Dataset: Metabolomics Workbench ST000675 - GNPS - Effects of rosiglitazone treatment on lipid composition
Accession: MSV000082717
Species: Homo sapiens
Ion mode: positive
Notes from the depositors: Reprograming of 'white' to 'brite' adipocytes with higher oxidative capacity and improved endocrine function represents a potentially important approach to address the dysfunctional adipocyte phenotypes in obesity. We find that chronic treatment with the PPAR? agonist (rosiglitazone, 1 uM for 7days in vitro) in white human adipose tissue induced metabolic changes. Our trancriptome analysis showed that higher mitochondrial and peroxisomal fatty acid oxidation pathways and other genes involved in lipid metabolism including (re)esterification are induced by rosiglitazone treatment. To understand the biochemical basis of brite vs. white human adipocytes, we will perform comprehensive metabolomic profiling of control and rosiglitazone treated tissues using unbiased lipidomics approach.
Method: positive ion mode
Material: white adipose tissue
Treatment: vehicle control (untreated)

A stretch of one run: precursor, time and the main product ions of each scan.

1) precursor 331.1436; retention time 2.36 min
#mass/charge	norm. int.
80.9802	3
91.0490	4
91.0575	20
92.0559	16
98.9845	61
147.0737	11
149.0278	8
150.0252	25
150.0452	7
174.9919	15
176.9900	34
205.0935	29
206.0896	27
219.1119	8
220.1245	100
235.1387	15
235.1472	46
236.1204	9
247.0765	12
253.0013	9
254.9939	55
282.2473	13
313.1281	10
314.1472	48
331.1450	93

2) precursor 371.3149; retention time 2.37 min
#mass/charge	norm. int.
55.0629	11
59.0650	100
88.1091	4
98.9772	5
129.0547	27
228.1961	7
270.1794	31
311.2478	25
326.3098	43

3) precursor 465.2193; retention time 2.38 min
#mass/charge	norm. int.
119.0826	4
197.0719	5
207.1103	7
220.1219	38
222.1307	13
223.1413	3
223.1523	21
235.1484	100
237.1647	19
251.1464	7
281.1135	34
331.1418	70
331.1649	4
361.1996	22
403.2102	9
405.2071	5
465.2135	5

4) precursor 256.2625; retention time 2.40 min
#mass/charge	norm. int.
59.0502	3
77.0400	5
100.0445	1
102.0914	3
105.0350	7
113.9496	4
119.0881	5
133.0895	4
154.9771	7
163.0759	33
172.1693	2
173.1234	2
197.1287	1
239.1322	35
239.1952	2
256.2629	100

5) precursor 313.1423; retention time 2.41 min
#mass/charge	norm. int.
91.0560	93
149.0256	100
205.0904	39
212.1333	20

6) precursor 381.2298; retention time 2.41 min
#mass/charge	norm. int.
321.2124	100
322.1956	5
322.2176	6

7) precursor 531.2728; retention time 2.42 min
#mass/charge	norm. int.
105.0725	1
117.0782	2
119.0874	33
133.0670	16
135.0895	2
199.1053	6
235.1616	4
243.0931	5
261.1098	3
263.1267	13
307.1273	7
397.1975	6
411.1738	9
531.2694	100

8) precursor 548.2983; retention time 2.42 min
#mass/charge	norm. int.
119.0861	33
133.0640	9
263.1330	7
307.1227	3
397.2003	9
411.1848	7
433.1543	10
531.2708	100

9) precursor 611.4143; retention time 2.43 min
#mass/charge	norm. int.
281.0527	3
465.2403	1
611.4117	100

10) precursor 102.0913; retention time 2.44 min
#mass/charge	norm. int.
58.0684	6
60.0479	100
60.0849	15
74.0972	6
102.0937	96

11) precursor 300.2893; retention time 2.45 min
#mass/charge	norm. int.
89.0629	2
133.0840	3
140.0719	6
187.0002	2
200.0912	7
240.0513	8
258.1383	8
265.1733	5
265.2154	11
283.1670	31
283.1831	14
283.2594	37
300.2856	100

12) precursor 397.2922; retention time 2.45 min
#mass/charge	norm. int.
119.0862	12
397.2921	100

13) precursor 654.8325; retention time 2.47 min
#mass/charge	norm. int.
337.0223	4
393.0857	4
525.1782	14
581.2411	49
637.3035	100
638.3068	7

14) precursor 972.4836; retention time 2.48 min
#mass/charge	norm. int.
525.1760	4
581.2430	16
637.3049	100
654.3306	24
972.4745	29

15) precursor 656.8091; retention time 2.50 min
#mass/charge	norm. int.
526.1808	5
527.1907	7
581.2397	8
582.2454	11
583.2465	33
637.3031	18
638.3087	4
639.3109	100
654.3325	3
656.8052	6

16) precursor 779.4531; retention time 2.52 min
#mass/charge	norm. int.
143.1296	3
143.1546	100
637.2811	6
659.2829	16
719.2740	16
719.3104	3
735.3157	9
738.2216	10
738.2618	7
756.2347	5
779.4454	33

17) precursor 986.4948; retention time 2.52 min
#mass/charge	norm. int.
581.2745	3
637.2815	18
637.3039	96
654.3212	20
654.3447	10
659.2867	32
660.2900	23
682.3618	100
986.4901	84

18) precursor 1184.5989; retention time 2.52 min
#mass/charge	norm. int.
119.0862	3
397.2020	6
411.1813	3
531.2715	100
548.2974	13
1184.6047	26

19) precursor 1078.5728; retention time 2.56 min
#mass/charge	norm. int.
119.0856	4
397.2013	6
411.1843	3
531.2728	100
548.3030	11
1078.5652	45

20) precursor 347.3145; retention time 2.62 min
#mass/charge	norm. int.
95.0889	8
98.9853	89
125.0587	19
125.0879	29
133.1034	10
135.0806	30
136.9905	10
139.0050	10
151.0961	53
174.9921	34
252.0110	28
252.9945	14
253.9934	28
264.1991	14
312.1294	31
329.9999	16
330.0148	100
330.2731	53

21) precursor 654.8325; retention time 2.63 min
#mass/charge	norm. int.
337.0237	4
393.0861	4
525.1796	13
581.2421	47
637.3046	100
638.3096	7

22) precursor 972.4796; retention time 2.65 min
#mass/charge	norm. int.
335.1264	11
335.2691	4
637.3037	100
654.3338	23
659.2875	5
972.4693	20

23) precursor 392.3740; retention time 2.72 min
#mass/charge	norm. int.
88.1129	4
149.0234	100
150.0265	45
151.0958	4
167.0326	12
196.1196	3
271.9398	16
279.1516	6
280.1587	6
309.1860	3
331.9982	3
332.1571	4
350.9825	5
357.2988	4
374.0409	3
392.3765	55

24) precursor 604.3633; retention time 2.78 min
#mass/charge	norm. int.
74.0979	17
74.9703	1
119.0845	3
133.0651	2
263.1270	1
309.2777	7
397.1883	1
411.1695	2
434.1542	1
500.0644	3
531.2559	5
531.2736	11
544.2935	1
587.1691	1
587.4197	2
604.3593	100

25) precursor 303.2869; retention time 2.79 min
#mass/charge	norm. int.
59.0690	5
88.1143	27
107.0639	7
109.0998	30
138.9676	56
165.0235	36
180.9778	29
183.0313	19
199.0241	60
242.9513	66
244.1528	22
258.9637	23
271.1541	12
285.1421	36
286.1798	100
303.2896	12

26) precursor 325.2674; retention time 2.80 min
#mass/charge	norm. int.
88.1127	37
127.0855	30
157.0954	100
224.1308	80
226.1766	40
239.9697	41
280.1060	45

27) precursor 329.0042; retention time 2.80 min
#mass/charge	norm. int.
98.9868	100
174.9934	46
176.9796	13
251.0071	18
252.9842	11
253.0018	35
328.9997	69

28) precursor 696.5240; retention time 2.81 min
#mass/charge	norm. int.
59.0619	2
133.0865	2
309.2798	44
679.4958	13
696.5239	100

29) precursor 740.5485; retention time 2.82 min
#mass/charge	norm. int.
59.0676	2
133.0873	2
193.1432	3
309.2830	30
553.2491	2
554.2472	10
723.5084	18
740.5404	100

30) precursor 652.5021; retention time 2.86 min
#mass/charge	norm. int.
309.2793	67
579.2299	3
635.3058	3
635.4670	18
652.4969	100

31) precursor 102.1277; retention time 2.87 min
#mass/charge	norm. int.
58.0674	7
60.0481	73
60.0850	14
74.0990	6
102.1295	100

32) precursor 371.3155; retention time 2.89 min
#mass/charge	norm. int.
59.0627	100
88.1142	20
173.0991	17
207.0737	9
250.9697	21
266.9994	98
355.0612	53
355.0749	16
355.1022	18

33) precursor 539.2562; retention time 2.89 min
#mass/charge	norm. int.
107.0478	23
115.0512	8
159.0719	19
159.0794	100
175.0181	49
312.8472	26
522.1030	68

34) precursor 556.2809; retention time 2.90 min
#mass/charge	norm. int.
159.0834	9
175.0160	5
207.0354	9
208.0347	5
209.0287	11
223.0643	14
225.0621	24
231.0769	4
253.1235	7
266.9995	17
268.0008	5
268.9930	18
281.0487	14
281.0592	3
283.0398	6
283.0572	4
297.0853	6
298.0919	6
343.0153	4
355.0706	36
356.0706	23
357.0674	62
371.1005	23
372.0928	4
372.1070	19
373.0989	81
447.1245	6
483.1956	18
496.0811	5
521.1334	4
539.1357	14
539.2570	100
556.2775	12

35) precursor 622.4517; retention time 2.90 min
#mass/charge	norm. int.
83.0489	2
283.2562	14
283.2729	9
531.2614	1
605.4065	18
605.4312	39
622.4445	100

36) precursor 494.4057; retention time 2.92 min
#mass/charge	norm. int.
283.2675	100
477.2934	6
477.3597	30
477.3856	24

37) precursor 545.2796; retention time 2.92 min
#mass/charge	norm. int.
183.0406	23
228.9991	47
229.0120	11
379.0994	4
379.1191	3
417.1647	9
435.1705	100
527.0513	7

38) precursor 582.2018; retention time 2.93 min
#mass/charge	norm. int.
177.1250	1
223.0590	5
355.0641	4
371.0954	14
371.1089	4
582.2090	100

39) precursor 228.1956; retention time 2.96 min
#mass/charge	norm. int.
55.0518	16
55.0596	4
95.0873	34
105.0340	41
109.1062	17
119.0886	6
123.1096	18
149.0518	39
149.0647	20
164.9225	7
175.1470	92
186.1441	22
193.0879	22
193.1592	74
211.0945	23
211.1754	51
228.1978	100

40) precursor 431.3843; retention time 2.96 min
#mass/charge	norm. int.
81.0709	8
173.1296	4
181.1593	15
193.1585	4
227.1844	4
244.1876	36
349.0655	11
431.3875	100
